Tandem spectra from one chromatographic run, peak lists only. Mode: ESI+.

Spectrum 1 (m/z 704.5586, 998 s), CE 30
# >50%
85.1011	495.2635	551.3271	565.5606	607.3891
# 15-50%
75.0273

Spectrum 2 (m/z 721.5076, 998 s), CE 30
# >50%
79.3792	96.8221	190.3370	352.7878

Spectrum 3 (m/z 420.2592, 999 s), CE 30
# >50%
88.1123	94.1102	97.0651	168.0091	190.1685	196.9760	298.9292	385.7087

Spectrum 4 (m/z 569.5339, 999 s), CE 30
# >50%
62.0714	88.1127	89.0599	104.1295	133.0861	151.8169	200.2199	205.0394	249.2474	493.4875
# 15-50%
149.0915

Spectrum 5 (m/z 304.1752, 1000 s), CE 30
# >50%
111.2090	149.8907	169.8560	180.6937	221.5597	223.8371	226.6457

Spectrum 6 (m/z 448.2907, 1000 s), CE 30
# >50%
88.1118
# 15-50%
59.0606	68.9675	380.8658

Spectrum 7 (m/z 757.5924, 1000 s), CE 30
# >50%
281.0511	299.0614	359.0278
# 15-50%
149.0445	167.0546	221.0842	225.0431	239.0949	341.0172	344.9774	355.0696	415.0353	429.0875
# <15%
95.0857	147.0656	207.0340	267.0008	285.0103	326.9667	475.0038	503.1072	617.5775

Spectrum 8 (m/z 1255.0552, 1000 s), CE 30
# >50%
201.0869	299.2505

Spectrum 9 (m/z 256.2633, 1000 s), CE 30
# >50%
256.2642
# <15%
99.8939	137.8904	195.0772

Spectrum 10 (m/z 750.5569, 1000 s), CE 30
# >50%
88.1119
# <15%
83.9078	289.1283	389.0679	612.5834	626.5809

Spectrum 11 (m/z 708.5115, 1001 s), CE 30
# >50%
495.2660	551.3267	607.3886
# 15-50%
663.4590
# <15%
86.0725	133.1621	223.1753	439.2021	543.3932

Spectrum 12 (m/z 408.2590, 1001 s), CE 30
# >50%
58.3736	97.0645	148.5728	340.3598	386.0553

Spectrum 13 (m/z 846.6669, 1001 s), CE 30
# >50%
591.5707
# 15-50%
184.0729
# <15%
107.0264	142.0269	158.1286	168.8659	256.1100	265.7148	583.2145	592.5729

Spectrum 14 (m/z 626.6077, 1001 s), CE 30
# >50%
626.6011
# 15-50%
75.9102	80.9917	95.0850	102.1279	105.0826	135.1180	146.9284	260.2269	268.2635	269.2689	286.2730	326.2783	339.2879	340.2942	341.2644	444.1065	591.5275	608.5937

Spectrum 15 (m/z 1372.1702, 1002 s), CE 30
# >50%
339.2886
# 15-50%
611.3040	635.7050

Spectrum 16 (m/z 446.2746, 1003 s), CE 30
# >50%
88.1119
# 15-50%
102.1275	159.6627	422.7204

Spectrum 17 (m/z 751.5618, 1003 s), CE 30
# >50%
88.1119
# 15-50%
164.0089	709.5167
# <15%
89.1150	120.9662	190.8495	203.8705	589.5624	627.5867	695.0735

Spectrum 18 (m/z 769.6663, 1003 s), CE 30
# >50%
184.0726
# 15-50%
116.9526	363.2862	757.7475
# <15%
127.1136	763.6771

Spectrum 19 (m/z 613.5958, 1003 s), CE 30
# >50%
89.0597	133.0858
# 15-50%
64.9383	246.2049	285.1498

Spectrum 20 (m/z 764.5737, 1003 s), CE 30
# >50%
102.1275
# <15%
99.0597	149.8906	184.0740	237.1564	534.0405	697.0203

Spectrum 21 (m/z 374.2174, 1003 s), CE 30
# >50%
88.1119
# 15-50%
51.0925	51.5162	59.0604	72.4258	88.2565	169.0862	172.3246

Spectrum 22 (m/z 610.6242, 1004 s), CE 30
# >50%
282.2783	299.3057	310.3097	327.3378	565.5643
# 15-50%
281.2949	309.3261
# <15%
79.0242	250.2529	384.1336	513.9017	537.0500	573.9061

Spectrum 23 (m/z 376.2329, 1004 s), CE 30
# >50%
59.0603	88.1119
# 15-50%
54.6618	66.1760	83.6152	192.7536

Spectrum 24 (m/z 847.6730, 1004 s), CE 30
# >50%
592.5798
# 15-50%
184.0728	591.5711
# <15%
258.5401

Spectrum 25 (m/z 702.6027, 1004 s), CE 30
# >50%
89.0595	133.0862
# 15-50%
121.9244	177.1122	549.6663

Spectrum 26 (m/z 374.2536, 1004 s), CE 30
# >50%
88.1122
# 15-50%
59.0604	67.0320	74.0964	84.9224	86.8690	160.0327

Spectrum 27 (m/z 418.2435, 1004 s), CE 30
# >50%
88.1121
# 15-50%
59.0604	105.9776	147.0849	150.0955	170.8454	314.2082

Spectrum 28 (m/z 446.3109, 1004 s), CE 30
# >50%
88.1121	102.1270
# 15-50%
59.0603	165.0775	351.0787

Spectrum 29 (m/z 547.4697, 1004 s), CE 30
# >50%
59.0603	88.1120
# 15-50%
110.1299	217.1606	408.8240

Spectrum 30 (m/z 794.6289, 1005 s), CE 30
# >50%
132.1385	184.0746
# 15-50%
92.9066	115.9353

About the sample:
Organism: Caenorhabditis elegans
MS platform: Thermo Orbitrap ID-X Tribrid
Study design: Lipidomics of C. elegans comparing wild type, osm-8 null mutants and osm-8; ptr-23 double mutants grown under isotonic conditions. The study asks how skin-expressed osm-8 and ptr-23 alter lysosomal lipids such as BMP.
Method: positive mode lipidomics, C18
Medium: NGM plates with OP50, 51 mM NaCl
Time: day 1 adult
Genotype: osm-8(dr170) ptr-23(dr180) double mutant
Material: whole worms (day 1 adults)
Dataset: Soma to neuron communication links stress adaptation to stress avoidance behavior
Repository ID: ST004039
